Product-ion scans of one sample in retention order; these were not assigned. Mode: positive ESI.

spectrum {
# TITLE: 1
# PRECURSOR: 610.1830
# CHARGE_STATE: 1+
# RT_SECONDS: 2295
| Product m/z | Abundance |
| --- | --- |
| 285.009 | 100 |
| 355.069 | 96 |
| 221.084 | 55 |
| 299.062 | 48 |
| 149.045 | 44 |
| 281.051 | 36 |
| 239.094 | 27 |
| 400.984 | 26 |
| 418.994 | 17 |
| 266.999 | 17 |
}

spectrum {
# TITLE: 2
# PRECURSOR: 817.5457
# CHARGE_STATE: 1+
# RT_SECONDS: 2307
| Product m/z | Abundance |
| --- | --- |
| 184.073 | 100 |
| 505.231 | 22 |
| 433.236 | 17 |
| 600.511 | 16 |
| 632.569 | 10 |
| 185.077 | 10 |
| 313.272 | 9 |
| 487.223 | 8 |
| 219.174 | 8 |
| 195.002 | 5 |
}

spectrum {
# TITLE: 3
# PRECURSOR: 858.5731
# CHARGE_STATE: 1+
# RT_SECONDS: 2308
| Product m/z | Abundance |
| --- | --- |
| 207.998 | 100 |
| 771.487 | 56 |
| 673.515 | 38 |
| 184.073 | 32 |
| 120.966 | 19 |
| 651.533 | 14 |
| 487.218 | 9 |
| 224.212 | 6 |
| 648.402 | 5 |
| 152.020 | 5 |
}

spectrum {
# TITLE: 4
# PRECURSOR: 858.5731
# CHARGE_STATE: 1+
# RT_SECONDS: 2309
| Product m/z | Abundance |
| --- | --- |
| 673.589 | 100 |
| 771.527 | 60 |
| 840.559 | 20 |
| 651.633 | 8 |
| 772.713 | 7 |
| 207.875 | 6 |
| 760.684 | 6 |
| 672.593 | 6 |
| 841.413 | 4 |
| 822.646 | 4 |
}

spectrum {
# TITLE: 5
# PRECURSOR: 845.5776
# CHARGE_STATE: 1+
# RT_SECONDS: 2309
| Product m/z | Abundance |
| --- | --- |
| 219.174 | 100 |
| 184.073 | 37 |
| 217.159 | 15 |
| 506.236 | 10 |
| 346.176 | 9 |
| 260.164 | 8 |
| 507.236 | 6 |
| 662.486 | 6 |
| 509.257 | 4 |
| 505.233 | 4 |
}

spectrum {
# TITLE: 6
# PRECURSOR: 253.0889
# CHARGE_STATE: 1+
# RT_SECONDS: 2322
| Product m/z | Abundance |
| --- | --- |
| 210.979 | 100 |
| 194.990 | 94 |
| 235.104 | 90 |
| 217.212 | 28 |
| 193.002 | 22 |
| 207.104 | 18 |
| 197.083 | 15 |
| 169.058 | 15 |
| 123.117 | 7 |
| 151.132 | 6 |
}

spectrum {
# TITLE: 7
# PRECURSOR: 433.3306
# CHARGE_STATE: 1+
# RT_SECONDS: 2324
| Product m/z | Abundance |
| --- | --- |
| 289.111 | 100 |
| 275.133 | 89 |
| 141.098 | 65 |
| 127.063 | 57 |
| 85.103 | 33 |
| 307.163 | 23 |
| 293.162 | 20 |
| 99.125 | 15 |
| 149.008 | 8 |
| 274.167 | 6 |
}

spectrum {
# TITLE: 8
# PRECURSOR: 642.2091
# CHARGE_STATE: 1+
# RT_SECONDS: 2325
| Product m/z | Abundance |
| --- | --- |
| 355.069 | 100 |
| 237.079 | 54 |
| 285.009 | 30 |
| 299.062 | 25 |
| 359.028 | 18 |
| 223.063 | 16 |
| 281.051 | 16 |
| 341.018 | 11 |
| 149.044 | 7 |
| 429.084 | 6 |
}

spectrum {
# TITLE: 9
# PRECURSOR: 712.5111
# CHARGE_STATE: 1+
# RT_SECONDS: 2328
| Product m/z | Abundance |
| --- | --- |
| 694.551 | 100 |
| 576.578 | 55 |
| 631.484 | 38 |
| 652.393 | 34 |
| 393.188 | 30 |
| 667.440 | 29 |
| 450.332 | 25 |
| 375.211 | 23 |
| 649.662 | 22 |
| 349.314 | 19 |
}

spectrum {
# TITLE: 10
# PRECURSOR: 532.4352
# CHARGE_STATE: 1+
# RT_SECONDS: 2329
| Product m/z | Abundance |
| --- | --- |
| 433.255 | 100 |
| 515.302 | 49 |
| 514.378 | 45 |
| 487.338 | 35 |
| 469.345 | 25 |
| 472.417 | 12 |
| 431.221 | 12 |
| 496.553 | 9 |
| 474.314 | 8 |
| 451.381 | 7 |
}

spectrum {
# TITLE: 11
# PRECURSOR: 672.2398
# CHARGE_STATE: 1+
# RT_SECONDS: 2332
| Product m/z | Abundance |
| --- | --- |
| 595.062 | 100 |
| 357.045 | 55 |
| 373.089 | 33 |
| 447.140 | 27 |
| 355.083 | 25 |
| 371.120 | 23 |
| 356.095 | 19 |
| 609.206 | 18 |
| 372.203 | 17 |
| 223.066 | 6 |
}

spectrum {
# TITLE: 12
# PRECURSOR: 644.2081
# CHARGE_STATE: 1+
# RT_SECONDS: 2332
| Product m/z | Abundance |
| --- | --- |
| 357.068 | 100 |
| 355.070 | 53 |
| 237.079 | 39 |
| 356.071 | 35 |
| 239.077 | 26 |
| 285.009 | 23 |
| 287.006 | 20 |
| 223.064 | 16 |
| 299.062 | 15 |
| 343.014 | 14 |
}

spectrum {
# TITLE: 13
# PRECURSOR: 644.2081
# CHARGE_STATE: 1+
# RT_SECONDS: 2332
| Product m/z | Abundance |
| --- | --- |
| 595.078 | 100 |
| 373.097 | 29 |
| 447.138 | 22 |
| 357.075 | 19 |
| 371.073 | 17 |
| 372.156 | 13 |
| 609.225 | 12 |
| 355.095 | 10 |
| 223.063 | 8 |
| 356.155 | 7 |
}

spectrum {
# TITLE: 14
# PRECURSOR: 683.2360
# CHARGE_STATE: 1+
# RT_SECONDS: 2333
| Product m/z | Abundance |
| --- | --- |
| 665.510 | 100 |
| 638.417 | 96 |
| 637.481 | 57 |
| 619.994 | 53 |
| 624.530 | 48 |
| 498.449 | 35 |
| 664.644 | 34 |
| 620.771 | 33 |
| 625.514 | 32 |
| 601.620 | 31 |
}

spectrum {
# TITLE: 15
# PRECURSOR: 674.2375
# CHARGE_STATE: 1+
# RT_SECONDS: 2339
| Product m/z | Abundance |
| --- | --- |
| 597.025 | 100 |
| 357.103 | 41 |
| 373.118 | 34 |
| 359.085 | 25 |
| 358.080 | 20 |
| 375.085 | 20 |
| 449.167 | 19 |
| 611.329 | 17 |
| 374.106 | 16 |
| 447.127 | 15 |
}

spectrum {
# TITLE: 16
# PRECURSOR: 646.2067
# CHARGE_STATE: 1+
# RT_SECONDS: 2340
| Product m/z | Abundance |
| --- | --- |
| 597.172 | 100 |
| 373.115 | 24 |
| 611.229 | 21 |
| 375.056 | 17 |
| 449.093 | 15 |
| 596.555 | 15 |
| 357.032 | 14 |
| 374.104 | 11 |
| 447.103 | 10 |
| 359.019 | 10 |
}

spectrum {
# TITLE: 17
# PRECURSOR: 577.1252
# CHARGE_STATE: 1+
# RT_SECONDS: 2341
| Product m/z | Abundance |
| --- | --- |
| 559.459 | 100 |
| 221.011 | 97 |
| 355.013 | 89 |
| 415.090 | 66 |
| 281.109 | 54 |
| 560.511 | 49 |
| 489.143 | 41 |
| 558.529 | 40 |
| 532.282 | 30 |
| 265.298 | 25 |
}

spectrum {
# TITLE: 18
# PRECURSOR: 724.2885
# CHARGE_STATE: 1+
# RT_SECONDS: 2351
| Product m/z | Abundance |
| --- | --- |
| 364.283 | 100 |
| 539.485 | 99 |
| 365.295 | 70 |
| 706.545 | 70 |
| 707.595 | 67 |
| 679.465 | 57 |
| 361.247 | 54 |
| 583.660 | 52 |
| 705.808 | 46 |
| 665.594 | 40 |
}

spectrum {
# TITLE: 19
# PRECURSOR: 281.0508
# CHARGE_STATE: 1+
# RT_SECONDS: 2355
| Product m/z | Abundance |
| --- | --- |
| 263.168 | 100 |
| 245.252 | 18 |
| 221.143 | 11 |
| 262.171 | 9 |
| 206.822 | 9 |
| 235.199 | 9 |
| 105.028 | 8 |
| 193.119 | 8 |
| 264.189 | 7 |
| 137.076 | 6 |
}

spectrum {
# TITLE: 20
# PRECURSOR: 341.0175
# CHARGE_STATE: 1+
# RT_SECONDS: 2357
| Product m/z | Abundance |
| --- | --- |
| 323.250 | 100 |
| 325.147 | 74 |
| 326.003 | 57 |
| 281.266 | 50 |
| 267.225 | 49 |
| 322.373 | 44 |
| 299.304 | 43 |
| 296.283 | 33 |
| 305.343 | 32 |
| 285.221 | 24 |
}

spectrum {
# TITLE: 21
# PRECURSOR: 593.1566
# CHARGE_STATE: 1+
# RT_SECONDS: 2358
| Product m/z | Abundance |
| --- | --- |
| 575.598 | 100 |
| 355.072 | 85 |
| 574.492 | 75 |
| 399.241 | 40 |
| 195.003 | 39 |
| 533.404 | 38 |
| 548.488 | 30 |
| 517.368 | 28 |
| 547.384 | 22 |
| 519.010 | 21 |
}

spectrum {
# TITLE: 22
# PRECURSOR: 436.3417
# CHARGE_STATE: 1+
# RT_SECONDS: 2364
| Product m/z | Abundance |
| --- | --- |
| 100.112 | 100 |
| 98.984 | 54 |
| 149.023 | 38 |
| 324.232 | 11 |
| 150.027 | 6 |
| 151.819 | 6 |
| 196.172 | 6 |
| 121.098 | 5 |
| 261.217 | 5 |
| 158.872 | 4 |
}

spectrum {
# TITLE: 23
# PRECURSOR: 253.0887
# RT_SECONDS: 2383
| Product m/z | Abundance |
| --- | --- |
| 235.225 | 100 |
| 211.040 | 87 |
| 195.029 | 55 |
| 59.090 | 30 |
| 193.133 | 28 |
| 197.200 | 16 |
| 217.194 | 12 |
| 207.217 | 10 |
| 236.130 | 8 |
| 169.086 | 7 |
}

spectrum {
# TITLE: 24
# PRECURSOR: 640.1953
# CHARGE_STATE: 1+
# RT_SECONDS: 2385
| Product m/z | Abundance |
| --- | --- |
| 297.000 | 100 |
| 280.985 | 97 |
| 594.981 | 91 |
| 355.051 | 45 |
| 299.002 | 37 |
| 372.910 | 16 |
| 621.654 | 15 |
| 622.391 | 13 |
| 370.971 | 11 |
| 583.302 | 8 |
}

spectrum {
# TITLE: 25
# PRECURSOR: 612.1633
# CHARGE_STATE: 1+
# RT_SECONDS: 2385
| Product m/z | Abundance |
| --- | --- |
| 357.067 | 100 |
| 355.069 | 62 |
| 221.084 | 31 |
| 356.070 | 30 |
| 285.010 | 25 |
| 149.045 | 21 |
| 287.006 | 19 |
| 299.061 | 18 |
| 223.081 | 14 |
| 281.051 | 14 |
}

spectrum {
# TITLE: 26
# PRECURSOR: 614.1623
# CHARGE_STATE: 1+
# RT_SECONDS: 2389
| Product m/z | Abundance |
| --- | --- |
| 597.165 | 100 |
| 596.516 | 39 |
| 357.155 | 22 |
| 299.018 | 21 |
| 297.027 | 18 |
| 283.053 | 14 |
| 359.119 | 13 |
| 595.652 | 12 |
| 281.017 | 10 |
| 355.102 | 9 |
}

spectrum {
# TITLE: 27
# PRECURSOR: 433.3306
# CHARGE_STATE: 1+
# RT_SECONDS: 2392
| Product m/z | Abundance |
| --- | --- |
| 275.078 | 100 |
| 289.143 | 76 |
| 141.064 | 50 |
| 127.051 | 43 |
| 307.188 | 14 |
| 99.074 | 14 |
| 148.978 | 12 |
| 293.214 | 11 |
| 320.923 | 9 |
| 322.898 | 6 |
}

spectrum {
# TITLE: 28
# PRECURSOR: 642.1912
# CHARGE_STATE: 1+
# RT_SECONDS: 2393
| Product m/z | Abundance |
| --- | --- |
| 593.066 | 100 |
| 371.039 | 52 |
| 355.041 | 46 |
| 445.146 | 41 |
| 597.208 | 33 |
| 297.094 | 29 |
| 281.005 | 24 |
| 299.008 | 23 |
| 282.994 | 22 |
| 607.202 | 18 |
}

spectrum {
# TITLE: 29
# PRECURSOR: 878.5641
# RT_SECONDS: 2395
| Product m/z | Abundance |
| --- | --- |
| 791.596 | 100 |
| 860.692 | 89 |
| 693.667 | 58 |
| 594.095 | 24 |
| 843.686 | 23 |
| 792.636 | 21 |
| 820.724 | 20 |
| 623.246 | 17 |
| 286.937 | 17 |
| 605.742 | 17 |
}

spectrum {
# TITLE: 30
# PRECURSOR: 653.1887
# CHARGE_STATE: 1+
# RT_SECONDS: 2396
| Product m/z | Abundance |
| --- | --- |
| 635.621 | 100 |
| 447.195 | 86 |
| 634.743 | 57 |
| 607.655 | 49 |
| 468.497 | 36 |
| 597.280 | 31 |
| 593.379 | 30 |
| 636.861 | 29 |
| 595.544 | 28 |
| 590.572 | 27 |
}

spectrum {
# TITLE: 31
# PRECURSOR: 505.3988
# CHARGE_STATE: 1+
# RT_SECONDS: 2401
| Product m/z | Abundance |
| --- | --- |
| 487.367 | 100 |
| 460.312 | 80 |
| 505.396 | 63 |
| 488.654 | 50 |
| 442.235 | 39 |
| 283.043 | 37 |
| 417.253 | 20 |
| 469.407 | 19 |
| 445.316 | 15 |
| 459.241 | 12 |
}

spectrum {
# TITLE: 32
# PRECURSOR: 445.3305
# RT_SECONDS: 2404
| Product m/z | Abundance |
| --- | --- |
| 429.078 | 100 |
| 307.155 | 33 |
| 139.019 | 31 |
| 289.025 | 27 |
| 141.062 | 20 |
| 287.078 | 17 |
| 305.218 | 8 |
| 341.020 | 6 |
| 400.222 | 5 |
| 427.183 | 5 |
}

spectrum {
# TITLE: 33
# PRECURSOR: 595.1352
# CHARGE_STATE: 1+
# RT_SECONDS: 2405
| Product m/z | Abundance |
| --- | --- |
| 576.466 | 100 |
| 577.398 | 95 |
| 184.084 | 33 |
| 550.562 | 16 |
| 537.361 | 12 |
| 578.150 | 12 |
| 195.012 | 9 |
| 534.607 | 8 |
| 561.545 | 8 |
| 531.364 | 8 |
}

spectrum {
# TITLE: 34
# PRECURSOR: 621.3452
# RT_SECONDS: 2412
| Product m/z | Abundance |
| --- | --- |
| 621.340 | 100 |
| 415.147 | 64 |
| 565.266 | 21 |
| 238.993 | 11 |
| 225.009 | 10 |
| 337.174 | 9 |
| 229.020 | 6 |
| 416.119 | 5 |
| 509.193 | 3 |
| 281.093 | 3 |
}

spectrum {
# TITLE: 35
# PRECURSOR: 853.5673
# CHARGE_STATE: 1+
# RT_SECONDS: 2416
| Product m/z | Abundance |
| --- | --- |
| 835.616 | 100 |
| 699.518 | 60 |
| 623.635 | 52 |
| 387.251 | 43 |
| 793.426 | 33 |
| 668.535 | 31 |
| 525.184 | 28 |
| 681.501 | 16 |
| 585.027 | 15 |
| 231.047 | 14 |
}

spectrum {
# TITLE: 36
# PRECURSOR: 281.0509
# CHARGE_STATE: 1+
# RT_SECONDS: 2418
| Product m/z | Abundance |
| --- | --- |
| 281.051 | 100 |
| 265.020 | 18 |
| 266.999 | 4 |
| 179.092 | 1 |
| 248.988 | 1 |
| 221.139 | 1 |
| 104.992 | 1 |
}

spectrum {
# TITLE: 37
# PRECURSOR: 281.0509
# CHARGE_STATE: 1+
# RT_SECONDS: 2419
| Product m/z | Abundance |
| --- | --- |
| 263.242 | 100 |
| 221.159 | 60 |
| 235.260 | 14 |
| 245.220 | 11 |
| 264.125 | 10 |
| 223.174 | 6 |
| 165.179 | 5 |
| 224.993 | 5 |
| 207.080 | 5 |
| 123.096 | 5 |
}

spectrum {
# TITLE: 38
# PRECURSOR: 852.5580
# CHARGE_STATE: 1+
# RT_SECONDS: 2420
| Product m/z | Abundance |
| --- | --- |
| 667.555 | 100 |
| 834.556 | 90 |
| 794.417 | 72 |
| 792.650 | 32 |
| 386.188 | 30 |
| 765.520 | 29 |
| 524.289 | 25 |
| 385.218 | 17 |
| 551.465 | 17 |
| 698.509 | 15 |
}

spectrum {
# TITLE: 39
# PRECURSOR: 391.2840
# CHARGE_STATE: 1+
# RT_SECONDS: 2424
| Product m/z | Abundance |
| --- | --- |
| 148.898 | 100 |
| 279.055 | 92 |
| 113.064 | 36 |
| 260.978 | 21 |
| 166.933 | 20 |
| 71.039 | 13 |
| 373.256 | 9 |
}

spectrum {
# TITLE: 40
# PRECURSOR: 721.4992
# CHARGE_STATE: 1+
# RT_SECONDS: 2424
| Product m/z | Abundance |
| --- | --- |
| 184.073 | 100 |
| 185.076 | 17 |
| 100.112 | 13 |
| 273.072 | 5 |
| 564.069 | 4 |
| 352.686 | 4 |
| 152.009 | 4 |
| 98.057 | 4 |
| 225.153 | 4 |
| 137.019 | 4 |
}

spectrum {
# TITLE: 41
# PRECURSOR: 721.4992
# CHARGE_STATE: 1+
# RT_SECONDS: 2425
| Product m/z | Abundance |
| --- | --- |
| 622.479 | 100 |
| 703.500 | 91 |
| 184.109 | 70 |
| 621.482 | 37 |
| 595.652 | 20 |
| 623.604 | 20 |
| 658.890 | 19 |
| 461.363 | 18 |
| 704.530 | 15 |
| 676.455 | 15 |
}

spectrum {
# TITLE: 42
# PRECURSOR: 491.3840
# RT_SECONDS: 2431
| Product m/z | Abundance |
| --- | --- |
| 446.347 | 100 |
| 473.496 | 16 |
| 445.420 | 13 |
| 431.355 | 3 |
| 428.242 | 3 |
| 474.290 | 3 |
| 483.181 | 2 |
}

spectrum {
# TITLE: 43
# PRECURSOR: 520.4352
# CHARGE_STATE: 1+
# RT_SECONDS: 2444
| Product m/z | Abundance |
| --- | --- |
| 475.369 | 100 |
| 502.326 | 67 |
| 503.419 | 54 |
| 457.152 | 26 |
| 520.441 | 25 |
| 419.151 | 19 |
| 439.173 | 11 |
| 123.077 | 11 |
| 462.440 | 10 |
| 390.315 | 10 |
}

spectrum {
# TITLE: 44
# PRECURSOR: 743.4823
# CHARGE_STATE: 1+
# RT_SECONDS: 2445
| Product m/z | Abundance |
| --- | --- |
| 571.520 | 100 |
| 194.944 | 98 |
| 549.521 | 74 |
| 589.499 | 9 |
| 725.505 | 4 |
| 550.259 | 3 |
| 487.292 | 3 |
| 177.034 | 2 |
| 572.405 | 2 |
| 602.659 | 2 |
}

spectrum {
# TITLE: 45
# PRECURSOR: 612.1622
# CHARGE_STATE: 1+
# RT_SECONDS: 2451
| Product m/z | Abundance |
| --- | --- |
| 355.070 | 100 |
| 299.062 | 72 |
| 281.051 | 59 |
| 223.064 | 44 |
| 357.067 | 21 |
| 225.042 | 12 |
| 285.009 | 12 |
| 297.082 | 10 |
| 221.084 | 7 |
| 149.045 | 7 |
}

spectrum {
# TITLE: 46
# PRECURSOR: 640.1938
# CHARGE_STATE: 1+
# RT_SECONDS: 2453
| Product m/z | Abundance |
| --- | --- |
| 297.031 | 100 |
| 595.031 | 86 |
| 281.005 | 69 |
| 355.084 | 46 |
| 299.066 | 27 |
| 371.151 | 27 |
| 373.021 | 21 |
| 622.377 | 20 |
| 577.438 | 19 |
| 583.351 | 17 |
}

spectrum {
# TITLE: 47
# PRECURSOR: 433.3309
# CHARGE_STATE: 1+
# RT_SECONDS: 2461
| Product m/z | Abundance |
| --- | --- |
| 275.065 | 100 |
| 289.025 | 95 |
| 141.047 | 51 |
| 148.954 | 42 |
| 127.019 | 34 |
| 85.067 | 18 |
| 307.148 | 18 |
| 293.160 | 17 |
| 320.883 | 15 |
| 99.103 | 13 |
}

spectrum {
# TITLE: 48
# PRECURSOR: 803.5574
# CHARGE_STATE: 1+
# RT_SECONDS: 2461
| Product m/z | Abundance |
| --- | --- |
| 184.073 | 100 |
| 219.174 | 38 |
| 220.178 | 29 |
| 185.077 | 11 |
| 221.180 | 6 |
| 125.000 | 4 |
| 484.149 | 4 |
| 445.921 | 3 |
| 324.132 | 3 |
| 220.142 | 3 |
}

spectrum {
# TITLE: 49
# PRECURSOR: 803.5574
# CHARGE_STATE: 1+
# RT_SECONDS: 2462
| Product m/z | Abundance |
| --- | --- |
| 219.099 | 100 |
| 220.114 | 73 |
| 786.544 | 59 |
| 785.768 | 26 |
| 221.070 | 24 |
| 730.585 | 16 |
| 203.076 | 6 |
| 618.539 | 6 |
| 204.181 | 5 |
| 784.314 | 5 |
}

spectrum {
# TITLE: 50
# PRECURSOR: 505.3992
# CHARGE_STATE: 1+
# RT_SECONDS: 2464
| Product m/z | Abundance |
| --- | --- |
| 487.490 | 100 |
| 460.385 | 84 |
| 489.074 | 37 |
| 283.146 | 35 |
| 445.516 | 29 |
| 281.186 | 28 |
| 447.223 | 26 |
| 431.329 | 24 |
| 125.082 | 21 |
| 282.097 | 19 |
}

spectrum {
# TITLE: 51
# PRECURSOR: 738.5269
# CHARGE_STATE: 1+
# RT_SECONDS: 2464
| Product m/z | Abundance |
| --- | --- |
| 720.630 | 100 |
| 375.310 | 69 |
| 721.582 | 49 |
| 553.499 | 46 |
| 566.567 | 43 |
| 657.666 | 36 |
| 465.365 | 34 |
| 693.578 | 31 |
| 597.671 | 30 |
| 651.529 | 27 |
}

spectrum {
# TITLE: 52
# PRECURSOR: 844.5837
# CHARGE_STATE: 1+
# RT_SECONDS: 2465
| Product m/z | Abundance |
| --- | --- |
| 659.690 | 100 |
| 649.582 | 42 |
| 363.343 | 15 |
| 826.609 | 15 |
| 672.716 | 12 |
| 788.506 | 11 |
| 339.337 | 8 |
| 627.660 | 8 |
| 184.080 | 6 |
| 624.578 | 6 |
}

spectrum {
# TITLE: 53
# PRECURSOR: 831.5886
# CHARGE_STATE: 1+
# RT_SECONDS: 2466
| Product m/z | Abundance |
| --- | --- |
| 219.174 | 100 |
| 220.178 | 66 |
| 221.180 | 15 |
| 184.073 | 14 |
| 203.142 | 3 |
| 283.015 | 3 |
| 112.146 | 2 |
| 377.410 | 2 |
| 692.152 | 2 |
| 416.141 | 2 |
}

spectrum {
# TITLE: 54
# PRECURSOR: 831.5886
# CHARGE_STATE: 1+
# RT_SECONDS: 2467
| Product m/z | Abundance |
| --- | --- |
| 219.088 | 100 |
| 220.078 | 80 |
| 221.061 | 18 |
| 646.587 | 10 |
| 813.648 | 10 |
| 812.683 | 8 |
| 785.977 | 7 |
| 203.139 | 7 |
| 204.073 | 5 |
| 743.282 | 3 |
}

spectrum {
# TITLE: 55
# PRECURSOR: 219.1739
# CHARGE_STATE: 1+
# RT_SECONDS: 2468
| Product m/z | Abundance |
| --- | --- |
| 203.211 | 100 |
| 201.110 | 50 |
| 159.066 | 36 |
| 163.116 | 35 |
| 202.078 | 33 |
| 178.116 | 26 |
| 145.155 | 23 |
| 149.116 | 20 |
| 177.140 | 18 |
| 191.139 | 17 |
}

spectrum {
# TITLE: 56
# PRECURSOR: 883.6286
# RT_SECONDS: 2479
| Product m/z | Abundance |
| --- | --- |
| 623.534 | 100 |
| 283.022 | 37 |
| 601.549 | 18 |
| 621.591 | 15 |
| 622.624 | 14 |
| 865.663 | 13 |
| 842.462 | 11 |
| 665.488 | 9 |
| 313.314 | 7 |
| 284.000 | 6 |
}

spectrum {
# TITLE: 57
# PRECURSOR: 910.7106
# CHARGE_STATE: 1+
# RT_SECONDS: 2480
| Product m/z | Abundance |
| --- | --- |
| 650.596 | 100 |
| 649.509 | 64 |
| 765.542 | 60 |
| 648.552 | 60 |
| 892.622 | 58 |
| 893.725 | 27 |
| 647.489 | 20 |
| 823.845 | 20 |
| 431.420 | 19 |
| 875.479 | 19 |
}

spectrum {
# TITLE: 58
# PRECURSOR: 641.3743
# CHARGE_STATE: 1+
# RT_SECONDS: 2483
| Product m/z | Abundance |
| --- | --- |
| 195.005 | 100 |
| 593.183 | 83 |
| 624.291 | 69 |
| 371.140 | 43 |
| 355.082 | 39 |
| 579.459 | 31 |
| 445.170 | 26 |
| 625.447 | 26 |
| 195.991 | 25 |
| 357.105 | 19 |
}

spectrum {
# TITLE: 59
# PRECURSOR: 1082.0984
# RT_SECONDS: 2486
| Product m/z | Abundance |
| --- | --- |
| 1065.063 | 100 |
| 601.118 | 42 |
| 1064.086 | 13 |
| 573.165 | 12 |
| 1021.841 | 3 |
| 864.039 | 2 |
| 946.705 | 2 |
| 1022.705 | 2 |
}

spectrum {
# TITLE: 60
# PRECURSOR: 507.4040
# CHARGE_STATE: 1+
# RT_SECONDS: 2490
| Product m/z | Abundance |
| --- | --- |
| 462.401 | 100 |
| 489.426 | 92 |
| 448.478 | 36 |
| 490.424 | 25 |
| 461.496 | 16 |
| 225.072 | 15 |
| 155.131 | 15 |
| 447.387 | 14 |
| 156.148 | 13 |
| 443.877 | 12 |
}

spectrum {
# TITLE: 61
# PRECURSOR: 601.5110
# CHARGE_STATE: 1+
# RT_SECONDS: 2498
| Product m/z | Abundance |
| --- | --- |
| 314.221 | 100 |
| 315.228 | 58 |
| 313.226 | 55 |
| 601.516 | 25 |
| 270.181 | 7 |
| 265.178 | 7 |
| 319.288 | 6 |
| 269.135 | 6 |
| 203.171 | 4 |
| 204.101 | 4 |
}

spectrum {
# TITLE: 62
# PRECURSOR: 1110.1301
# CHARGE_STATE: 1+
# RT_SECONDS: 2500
| Product m/z | Abundance |
| --- | --- |
| 1092.750 | 100 |
| 1091.759 | 48 |
| 921.469 | 43 |
| 1025.602 | 42 |
| 1064.741 | 41 |
| 1034.493 | 39 |
| 1050.683 | 39 |
| 784.366 | 36 |
| 547.509 | 35 |
| 895.831 | 34 |
}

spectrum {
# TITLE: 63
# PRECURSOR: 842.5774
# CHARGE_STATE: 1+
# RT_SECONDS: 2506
| Product m/z | Abundance |
| --- | --- |
| 657.605 | 100 |
| 625.384 | 22 |
| 824.851 | 15 |
| 671.608 | 12 |
| 656.659 | 10 |
| 842.581 | 7 |
| 387.301 | 6 |
| 655.725 | 6 |
| 622.497 | 6 |
| 761.775 | 5 |
}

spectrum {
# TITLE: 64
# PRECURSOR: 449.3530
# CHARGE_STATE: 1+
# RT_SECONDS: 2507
| Product m/z | Abundance |
| --- | --- |
| 290.143 | 100 |
| 141.061 | 88 |
| 291.108 | 84 |
| 142.054 | 70 |
| 309.155 | 52 |
| 308.232 | 40 |
| 289.206 | 39 |
| 85.106 | 28 |
| 99.053 | 21 |
| 143.062 | 20 |
}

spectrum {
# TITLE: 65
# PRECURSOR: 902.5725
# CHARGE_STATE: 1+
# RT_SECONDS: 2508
| Product m/z | Abundance |
| --- | --- |
| 286.910 | 100 |
| 469.379 | 47 |
| 470.395 | 46 |
| 817.498 | 40 |
| 455.278 | 38 |
| 456.379 | 38 |
| 791.550 | 28 |
| 717.685 | 24 |
| 815.564 | 24 |
| 599.464 | 21 |
}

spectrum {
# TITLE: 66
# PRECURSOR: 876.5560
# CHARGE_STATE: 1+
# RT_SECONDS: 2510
| Product m/z | Abundance |
| --- | --- |
| 791.479 | 100 |
| 184.073 | 51 |
| 198.974 | 29 |
| 789.438 | 6 |
| 492.880 | 5 |
| 214.921 | 5 |
| 419.936 | 5 |
| 427.128 | 5 |
| 343.420 | 4 |
| 447.333 | 4 |
}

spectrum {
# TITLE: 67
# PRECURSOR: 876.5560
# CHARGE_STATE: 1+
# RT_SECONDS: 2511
| Product m/z | Abundance |
| --- | --- |
| 791.520 | 100 |
| 858.638 | 22 |
| 691.609 | 16 |
| 816.636 | 14 |
| 789.442 | 13 |
| 577.712 | 12 |
| 603.657 | 9 |
| 616.523 | 8 |
| 575.656 | 7 |
| 792.562 | 5 |
}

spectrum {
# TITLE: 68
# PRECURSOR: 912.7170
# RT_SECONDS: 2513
| Product m/z | Abundance |
| --- | --- |
| 649.604 | 100 |
| 792.660 | 26 |
| 727.610 | 19 |
| 895.283 | 17 |
| 652.572 | 13 |
| 894.526 | 13 |
| 852.723 | 10 |
| 877.555 | 10 |
| 849.561 | 9 |
| 650.535 | 8 |
}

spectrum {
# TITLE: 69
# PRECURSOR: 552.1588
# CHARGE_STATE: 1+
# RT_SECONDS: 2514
| Product m/z | Abundance |
| --- | --- |
| 237.002 | 100 |
| 535.206 | 16 |
| 534.545 | 10 |
| 507.507 | 7 |
| 445.097 | 4 |
| 311.051 | 4 |
| 237.926 | 4 |
| 503.096 | 4 |
| 533.493 | 3 |
| 489.426 | 3 |
}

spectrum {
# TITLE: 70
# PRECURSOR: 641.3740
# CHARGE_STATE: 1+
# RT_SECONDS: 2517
| Product m/z | Abundance |
| --- | --- |
| 195.021 | 100 |
| 623.611 | 9 |
| 456.364 | 5 |
| 578.606 | 3 |
| 624.622 | 3 |
| 583.461 | 3 |
| 622.615 | 3 |
| 606.397 | 2 |
}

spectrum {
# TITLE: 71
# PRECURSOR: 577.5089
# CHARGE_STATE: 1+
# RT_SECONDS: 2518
| Product m/z | Abundance |
| --- | --- |
| 320.252 | 100 |
| 264.209 | 70 |
| 321.298 | 63 |
| 263.200 | 54 |
| 240.207 | 49 |
| 319.278 | 49 |
| 265.228 | 45 |
| 239.208 | 40 |
| 503.570 | 24 |
| 241.295 | 19 |
}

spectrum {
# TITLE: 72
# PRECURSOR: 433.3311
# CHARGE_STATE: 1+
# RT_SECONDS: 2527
| Product m/z | Abundance |
| --- | --- |
| 275.139 | 100 |
| 289.174 | 80 |
| 141.092 | 52 |
| 127.064 | 39 |
| 148.982 | 29 |
| 85.100 | 26 |
| 320.941 | 26 |
| 293.184 | 19 |
| 322.936 | 18 |
| 307.181 | 16 |
}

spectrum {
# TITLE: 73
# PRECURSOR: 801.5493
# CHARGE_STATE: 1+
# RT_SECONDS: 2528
| Product m/z | Abundance |
| --- | --- |
| 219.134 | 100 |
| 784.607 | 37 |
| 783.747 | 26 |
| 184.146 | 12 |
| 647.452 | 10 |
| 629.601 | 9 |
| 728.506 | 7 |
| 782.954 | 7 |
| 521.322 | 6 |
| 203.160 | 5 |
}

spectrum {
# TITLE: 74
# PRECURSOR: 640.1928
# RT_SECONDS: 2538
| Product m/z | Abundance |
| --- | --- |
| 355.070 | 100 |
| 299.062 | 46 |
| 281.051 | 38 |
| 223.063 | 32 |
| 297.082 | 15 |
| 184.074 | 6 |
| 371.107 | 5 |
| 225.041 | 4 |
| 475.001 | 3 |
| 100.112 | 3 |
}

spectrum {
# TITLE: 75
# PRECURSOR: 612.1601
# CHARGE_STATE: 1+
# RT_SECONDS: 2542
| Product m/z | Abundance |
| --- | --- |
| 355.070 | 100 |
| 357.068 | 97 |
| 299.062 | 53 |
| 223.064 | 41 |
| 281.051 | 41 |
| 356.070 | 38 |
| 285.009 | 36 |
| 149.045 | 31 |
| 221.084 | 31 |
| 287.007 | 22 |
}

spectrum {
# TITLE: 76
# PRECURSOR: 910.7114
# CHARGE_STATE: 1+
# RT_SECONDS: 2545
| Product m/z | Abundance |
| --- | --- |
| 791.674 | 100 |
| 892.487 | 26 |
| 725.777 | 25 |
| 850.329 | 24 |
| 893.561 | 24 |
| 507.182 | 24 |
| 669.911 | 23 |
| 874.410 | 23 |
| 431.305 | 22 |
| 852.795 | 21 |
}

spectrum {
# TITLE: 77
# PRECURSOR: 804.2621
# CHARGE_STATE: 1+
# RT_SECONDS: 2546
| Product m/z | Abundance |
| --- | --- |
| 184.073 | 100 |
| 355.069 | 21 |
| 284.967 | 15 |
| 285.010 | 10 |
| 359.029 | 10 |
| 299.060 | 9 |
| 386.279 | 8 |
| 341.017 | 8 |
| 281.053 | 7 |
| 223.063 | 7 |
}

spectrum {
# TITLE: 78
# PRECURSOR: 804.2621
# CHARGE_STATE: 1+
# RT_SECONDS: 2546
| Product m/z | Abundance |
| --- | --- |
| 503.059 | 100 |
| 371.075 | 69 |
| 741.133 | 66 |
| 429.075 | 63 |
| 445.091 | 47 |
| 355.024 | 45 |
| 280.991 | 43 |
| 519.114 | 24 |
| 785.577 | 16 |
| 523.195 | 16 |
}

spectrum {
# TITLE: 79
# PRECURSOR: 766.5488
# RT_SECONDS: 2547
| Product m/z | Abundance |
| --- | --- |
| 549.614 | 100 |
| 625.599 | 22 |
| 748.624 | 11 |
| 749.564 | 10 |
| 703.853 | 8 |
| 437.315 | 7 |
| 184.085 | 5 |
| 581.583 | 4 |
| 550.341 | 3 |
| 594.587 | 3 |
}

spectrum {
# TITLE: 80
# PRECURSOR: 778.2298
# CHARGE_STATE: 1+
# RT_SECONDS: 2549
| Product m/z | Abundance |
| --- | --- |
| 743.068 | 100 |
| 505.062 | 30 |
| 431.166 | 14 |
| 503.210 | 12 |
| 447.122 | 12 |
| 373.094 | 11 |
| 371.145 | 11 |
| 281.084 | 9 |
| 429.214 | 8 |
| 504.108 | 8 |
}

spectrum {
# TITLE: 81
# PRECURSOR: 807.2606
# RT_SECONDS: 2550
| Product m/z | Abundance |
| --- | --- |
| 744.112 | 100 |
| 505.141 | 42 |
| 506.138 | 31 |
| 373.087 | 31 |
| 447.094 | 27 |
| 448.139 | 27 |
| 446.169 | 27 |
| 355.118 | 23 |
| 504.060 | 22 |
| 183.990 | 21 |
}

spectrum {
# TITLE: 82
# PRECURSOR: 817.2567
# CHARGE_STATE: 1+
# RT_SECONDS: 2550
| Product m/z | Abundance |
| --- | --- |
| 600.534 | 100 |
| 601.524 | 50 |
| 633.615 | 24 |
| 599.537 | 22 |
| 800.601 | 6 |
| 646.652 | 6 |
| 645.571 | 5 |
| 184.113 | 4 |
| 772.605 | 4 |
| 632.632 | 4 |
}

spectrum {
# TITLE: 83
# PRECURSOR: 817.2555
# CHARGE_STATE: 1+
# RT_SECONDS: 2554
| Product m/z | Abundance |
| --- | --- |
| 184.073 | 100 |
| 600.505 | 22 |
| 313.273 | 20 |
| 198.974 | 9 |
| 185.077 | 9 |
| 195.002 | 9 |
| 314.277 | 8 |
| 599.501 | 5 |
| 219.172 | 5 |
| 95.086 | 3 |
}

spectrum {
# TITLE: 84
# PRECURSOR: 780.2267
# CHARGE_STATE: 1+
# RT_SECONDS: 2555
| Product m/z | Abundance |
| --- | --- |
| 745.128 | 100 |
| 505.132 | 15 |
| 507.139 | 15 |
| 447.142 | 11 |
| 357.147 | 10 |
| 373.149 | 9 |
| 449.130 | 9 |
| 506.098 | 9 |
| 431.171 | 8 |
| 282.981 | 7 |
}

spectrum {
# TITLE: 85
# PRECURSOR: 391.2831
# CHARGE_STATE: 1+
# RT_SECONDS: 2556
| Product m/z | Abundance |
| --- | --- |
| 148.947 | 100 |
| 279.099 | 98 |
| 113.050 | 32 |
| 166.925 | 21 |
| 261.058 | 20 |
| 373.336 | 9 |
| 260.257 | 5 |
| 328.142 | 3 |
| 345.301 | 2 |
| 233.083 | 2 |
}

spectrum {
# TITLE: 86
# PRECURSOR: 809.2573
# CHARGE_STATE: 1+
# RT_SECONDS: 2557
| Product m/z | Abundance |
| --- | --- |
| 624.559 | 100 |
| 746.216 | 84 |
| 623.531 | 53 |
| 506.094 | 49 |
| 448.153 | 39 |
| 508.129 | 39 |
| 507.076 | 39 |
| 183.968 | 37 |
| 505.095 | 30 |
| 374.024 | 28 |
}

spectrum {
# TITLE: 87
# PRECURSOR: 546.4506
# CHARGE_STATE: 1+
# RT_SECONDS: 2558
| Product m/z | Abundance |
| --- | --- |
| 447.301 | 100 |
| 529.422 | 13 |
| 528.484 | 10 |
| 483.364 | 6 |
| 501.309 | 5 |
| 448.270 | 3 |
| 465.352 | 3 |
| 361.337 | 3 |
}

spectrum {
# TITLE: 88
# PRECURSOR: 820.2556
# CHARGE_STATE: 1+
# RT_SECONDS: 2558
| Product m/z | Abundance |
| --- | --- |
| 195.003 | 100 |
| 184.073 | 92 |
| 625.509 | 12 |
| 227.070 | 7 |
| 745.235 | 6 |
| 223.789 | 6 |
| 292.128 | 6 |
| 314.705 | 6 |
| 302.712 | 6 |
| 416.366 | 6 |
}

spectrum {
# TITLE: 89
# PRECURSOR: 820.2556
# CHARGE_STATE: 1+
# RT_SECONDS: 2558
| Product m/z | Abundance |
| --- | --- |
| 647.647 | 100 |
| 648.589 | 57 |
| 575.607 | 22 |
| 625.711 | 14 |
| 576.584 | 10 |
| 195.008 | 10 |
| 802.778 | 8 |
| 184.042 | 8 |
| 635.581 | 6 |
| 665.514 | 6 |
}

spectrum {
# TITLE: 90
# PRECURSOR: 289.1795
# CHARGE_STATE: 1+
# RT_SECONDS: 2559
| Product m/z | Abundance |
| --- | --- |
| 271.145 | 100 |
| 229.107 | 34 |
| 243.210 | 33 |
| 107.139 | 29 |
| 106.079 | 28 |
| 261.292 | 18 |
| 247.097 | 16 |
| 272.294 | 16 |
| 231.099 | 15 |
| 253.232 | 14 |
}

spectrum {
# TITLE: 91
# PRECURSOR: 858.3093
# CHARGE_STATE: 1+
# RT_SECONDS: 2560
| Product m/z | Abundance |
| --- | --- |
| 673.520 | 100 |
| 840.630 | 34 |
| 771.588 | 28 |
| 282.932 | 22 |
| 798.381 | 14 |
| 839.857 | 11 |
| 598.579 | 10 |
| 822.425 | 9 |
| 671.584 | 8 |
| 828.433 | 8 |
}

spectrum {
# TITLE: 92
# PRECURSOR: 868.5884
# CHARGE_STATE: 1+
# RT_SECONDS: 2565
| Product m/z | Abundance |
| --- | --- |
| 575.533 | 100 |
| 683.568 | 84 |
| 624.518 | 41 |
| 850.513 | 19 |
| 808.460 | 17 |
| 339.209 | 12 |
| 623.536 | 9 |
| 781.500 | 9 |
| 747.563 | 8 |
| 629.588 | 7 |
}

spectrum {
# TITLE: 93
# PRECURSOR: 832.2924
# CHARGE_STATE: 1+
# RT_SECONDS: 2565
| Product m/z | Abundance |
| --- | --- |
| 184.073 | 100 |
| 355.070 | 29 |
| 221.084 | 14 |
| 299.062 | 12 |
| 281.051 | 12 |
| 149.045 | 9 |
| 285.009 | 9 |
| 359.027 | 7 |
| 225.043 | 7 |
| 415.036 | 7 |
}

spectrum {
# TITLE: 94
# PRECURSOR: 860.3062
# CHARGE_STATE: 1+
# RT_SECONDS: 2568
| Product m/z | Abundance |
| --- | --- |
| 675.593 | 100 |
| 802.708 | 88 |
| 842.724 | 22 |
| 773.625 | 16 |
| 562.402 | 11 |
| 843.765 | 10 |
| 208.032 | 10 |
| 600.612 | 10 |
| 674.715 | 9 |
| 842.082 | 9 |
}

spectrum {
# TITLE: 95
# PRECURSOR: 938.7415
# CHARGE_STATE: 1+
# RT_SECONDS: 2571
| Product m/z | Abundance |
| --- | --- |
| 920.633 | 100 |
| 793.531 | 40 |
| 753.851 | 35 |
| 792.701 | 33 |
| 922.149 | 28 |
| 880.634 | 27 |
| 864.832 | 24 |
| 682.406 | 23 |
| 857.688 | 23 |
| 923.464 | 22 |
}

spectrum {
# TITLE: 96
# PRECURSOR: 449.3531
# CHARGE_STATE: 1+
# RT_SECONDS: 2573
| Product m/z | Abundance |
| --- | --- |
| 291.143 | 100 |
| 290.151 | 95 |
| 141.072 | 69 |
| 142.093 | 63 |
| 289.152 | 44 |
| 85.100 | 23 |
| 99.097 | 21 |
| 309.161 | 17 |
| 143.094 | 15 |
| 308.164 | 15 |
}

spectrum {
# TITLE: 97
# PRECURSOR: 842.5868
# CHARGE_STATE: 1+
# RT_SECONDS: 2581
| Product m/z | Abundance |
| --- | --- |
| 625.576 | 100 |
| 657.645 | 13 |
| 824.667 | 3 |
| 626.411 | 3 |
| 797.687 | 2 |
}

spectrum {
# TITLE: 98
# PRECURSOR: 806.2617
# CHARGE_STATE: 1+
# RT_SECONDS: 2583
| Product m/z | Abundance |
| --- | --- |
| 505.178 | 100 |
| 743.225 | 97 |
| 371.118 | 49 |
| 373.142 | 47 |
| 445.134 | 39 |
| 355.065 | 37 |
| 357.061 | 34 |
| 431.151 | 33 |
| 503.065 | 31 |
| 429.060 | 29 |
}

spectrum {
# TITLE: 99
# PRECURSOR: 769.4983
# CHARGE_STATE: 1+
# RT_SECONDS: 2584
| Product m/z | Abundance |
| --- | --- |
| 597.508 | 100 |
| 194.931 | 42 |
| 575.518 | 35 |
| 615.599 | 5 |
| 598.430 | 3 |
| 513.396 | 2 |
}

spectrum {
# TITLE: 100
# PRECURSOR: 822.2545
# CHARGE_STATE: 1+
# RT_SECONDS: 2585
| Product m/z | Abundance |
| --- | --- |
| 184.073 | 100 |
| 222.013 | 71 |
| 195.003 | 24 |
| 120.966 | 19 |
| 223.017 | 8 |
| 622.490 | 7 |
| 185.077 | 5 |
| 627.526 | 4 |
| 787.118 | 4 |
| 755.601 | 4 |
}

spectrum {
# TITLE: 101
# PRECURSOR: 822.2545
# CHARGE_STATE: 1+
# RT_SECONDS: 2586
| Product m/z | Abundance |
| --- | --- |
| 649.657 | 100 |
| 804.665 | 70 |
| 575.536 | 65 |
| 221.966 | 63 |
| 720.630 | 40 |
| 183.970 | 28 |
| 622.527 | 28 |
| 637.599 | 25 |
| 648.653 | 24 |
| 803.738 | 23 |
}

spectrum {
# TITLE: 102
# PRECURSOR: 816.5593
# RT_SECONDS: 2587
| Product m/z | Abundance |
| --- | --- |
| 599.605 | 100 |
| 631.574 | 96 |
| 184.089 | 16 |
| 798.802 | 10 |
| 597.467 | 10 |
| 198.942 | 9 |
| 799.579 | 8 |
| 645.527 | 8 |
| 798.156 | 7 |
| 630.542 | 6 |
}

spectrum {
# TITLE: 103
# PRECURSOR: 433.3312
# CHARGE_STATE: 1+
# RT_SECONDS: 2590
| Product m/z | Abundance |
| --- | --- |
| 275.049 | 100 |
| 289.066 | 94 |
| 141.048 | 56 |
| 127.047 | 53 |
| 320.886 | 31 |
| 322.866 | 30 |
| 148.910 | 27 |
| 293.123 | 23 |
| 307.153 | 20 |
| 415.278 | 14 |
}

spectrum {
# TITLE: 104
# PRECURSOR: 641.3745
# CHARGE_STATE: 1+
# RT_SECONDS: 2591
| Product m/z | Abundance |
| --- | --- |
| 195.016 | 100 |
| 624.626 | 67 |
| 593.201 | 59 |
| 371.180 | 36 |
| 625.576 | 31 |
| 579.443 | 30 |
| 597.497 | 23 |
| 196.004 | 22 |
| 623.664 | 21 |
| 561.440 | 18 |
}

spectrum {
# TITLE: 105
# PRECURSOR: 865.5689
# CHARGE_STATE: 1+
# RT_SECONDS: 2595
| Product m/z | Abundance |
| --- | --- |
| 680.643 | 100 |
| 847.478 | 57 |
| 806.613 | 44 |
| 805.436 | 36 |
| 791.724 | 24 |
| 602.691 | 22 |
| 445.170 | 22 |
| 848.571 | 20 |
| 835.542 | 20 |
| 767.629 | 20 |
}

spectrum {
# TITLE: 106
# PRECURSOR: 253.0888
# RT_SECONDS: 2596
| Product m/z | Abundance |
| --- | --- |
| 235.123 | 100 |
| 210.966 | 91 |
| 195.059 | 66 |
| 193.061 | 26 |
| 217.187 | 19 |
| 197.170 | 18 |
| 207.156 | 13 |
| 169.130 | 8 |
| 125.009 | 7 |
| 179.029 | 7 |
}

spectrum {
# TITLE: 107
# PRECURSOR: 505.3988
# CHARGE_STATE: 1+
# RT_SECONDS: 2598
| Product m/z | Abundance |
| --- | --- |
| 460.275 | 100 |
| 416.999 | 20 |
| 283.038 | 14 |
| 282.059 | 10 |
| 452.356 | 9 |
| 488.353 | 7 |
| 445.455 | 7 |
| 470.402 | 7 |
| 341.399 | 6 |
| 111.049 | 5 |
}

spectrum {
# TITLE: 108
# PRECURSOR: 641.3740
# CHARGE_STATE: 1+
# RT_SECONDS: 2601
| Product m/z | Abundance |
| --- | --- |
| 194.954 | 100 |
| 623.668 | 14 |
| 596.429 | 8 |
| 578.558 | 7 |
| 622.867 | 6 |
| 624.466 | 6 |
| 469.363 | 6 |
| 606.603 | 5 |
| 456.415 | 5 |
| 341.341 | 5 |
}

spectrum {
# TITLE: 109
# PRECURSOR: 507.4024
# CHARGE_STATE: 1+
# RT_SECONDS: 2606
| Product m/z | Abundance |
| --- | --- |
| 462.410 | 100 |
| 461.496 | 14 |
| 489.560 | 11 |
| 448.322 | 4 |
| 490.326 | 4 |
| 156.181 | 3 |
| 463.347 | 2 |
| 155.127 | 2 |
| 447.304 | 2 |
}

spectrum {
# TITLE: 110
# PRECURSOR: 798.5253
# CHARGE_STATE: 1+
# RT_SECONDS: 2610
| Product m/z | Abundance |
| --- | --- |
| 780.615 | 100 |
| 599.541 | 94 |
| 626.568 | 63 |
| 184.026 | 48 |
| 613.628 | 39 |
| 496.377 | 14 |
| 222.031 | 13 |
| 459.246 | 12 |
| 603.681 | 12 |
| 739.603 | 11 |
}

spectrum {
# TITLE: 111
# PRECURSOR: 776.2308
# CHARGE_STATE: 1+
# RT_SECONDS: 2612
| Product m/z | Abundance |
| --- | --- |
| 741.127 | 100 |
| 503.123 | 45 |
| 445.133 | 28 |
| 429.079 | 23 |
| 371.064 | 21 |
| 281.112 | 20 |
| 591.618 | 17 |
| 355.051 | 16 |
| 758.718 | 16 |
| 184.107 | 12 |
}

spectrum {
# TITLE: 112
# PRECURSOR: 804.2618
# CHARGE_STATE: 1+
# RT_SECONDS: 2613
| Product m/z | Abundance |
| --- | --- |
| 503.072 | 100 |
| 741.055 | 75 |
| 429.090 | 60 |
| 371.077 | 58 |
| 619.567 | 55 |
| 281.018 | 47 |
| 445.097 | 46 |
| 355.078 | 33 |
| 786.810 | 31 |
| 519.158 | 24 |
}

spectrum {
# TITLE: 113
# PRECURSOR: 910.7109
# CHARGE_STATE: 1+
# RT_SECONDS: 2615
| Product m/z | Abundance |
| --- | --- |
| 650.636 | 100 |
| 892.530 | 89 |
| 823.556 | 61 |
| 893.534 | 46 |
| 725.702 | 43 |
| 852.692 | 41 |
| 824.548 | 31 |
| 791.584 | 28 |
| 850.637 | 25 |
| 874.777 | 24 |
}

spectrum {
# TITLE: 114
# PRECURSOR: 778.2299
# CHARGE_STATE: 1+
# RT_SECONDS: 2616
| Product m/z | Abundance |
| --- | --- |
| 743.068 | 100 |
| 183.976 | 96 |
| 505.183 | 24 |
| 760.481 | 23 |
| 637.516 | 21 |
| 521.191 | 15 |
| 357.119 | 12 |
| 373.181 | 12 |
| 431.119 | 12 |
| 759.703 | 12 |
}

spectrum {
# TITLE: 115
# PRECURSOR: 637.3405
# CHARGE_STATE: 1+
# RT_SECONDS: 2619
| Product m/z | Abundance |
| --- | --- |
| 431.203 | 100 |
| 375.112 | 38 |
| 353.160 | 24 |
| 581.250 | 19 |
| 297.112 | 16 |
| 367.202 | 11 |
| 432.130 | 9 |
| 229.078 | 6 |
| 285.122 | 6 |
| 417.248 | 4 |
}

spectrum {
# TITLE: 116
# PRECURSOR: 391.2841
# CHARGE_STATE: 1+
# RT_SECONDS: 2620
| Product m/z | Abundance |
| --- | --- |
| 279.118 | 100 |
| 148.988 | 98 |
| 113.080 | 36 |
| 261.028 | 23 |
| 166.978 | 20 |
| 373.426 | 7 |
| 279.823 | 4 |
}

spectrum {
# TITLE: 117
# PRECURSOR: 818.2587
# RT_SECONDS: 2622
| Product m/z | Abundance |
| --- | --- |
| 601.544 | 100 |
| 633.631 | 13 |
| 198.924 | 4 |
| 800.616 | 2 |
| 645.528 | 2 |
}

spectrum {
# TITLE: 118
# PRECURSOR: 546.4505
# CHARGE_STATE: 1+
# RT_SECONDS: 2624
| Product m/z | Abundance |
| --- | --- |
| 447.311 | 100 |
| 528.416 | 17 |
| 529.348 | 16 |
| 483.334 | 4 |
| 446.151 | 3 |
| 486.561 | 2 |
| 361.294 | 2 |
}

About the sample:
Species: Mus musculus
Acquired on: LTQ Orbitrap Velos Pro
Preparation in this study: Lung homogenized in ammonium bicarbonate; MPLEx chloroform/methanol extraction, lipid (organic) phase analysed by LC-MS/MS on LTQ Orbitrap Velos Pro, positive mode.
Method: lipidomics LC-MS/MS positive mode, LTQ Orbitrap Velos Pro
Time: 4 days
Material: lung
Dataset: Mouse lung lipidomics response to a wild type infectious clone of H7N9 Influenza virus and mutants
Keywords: omics, lipidomics, H7N9
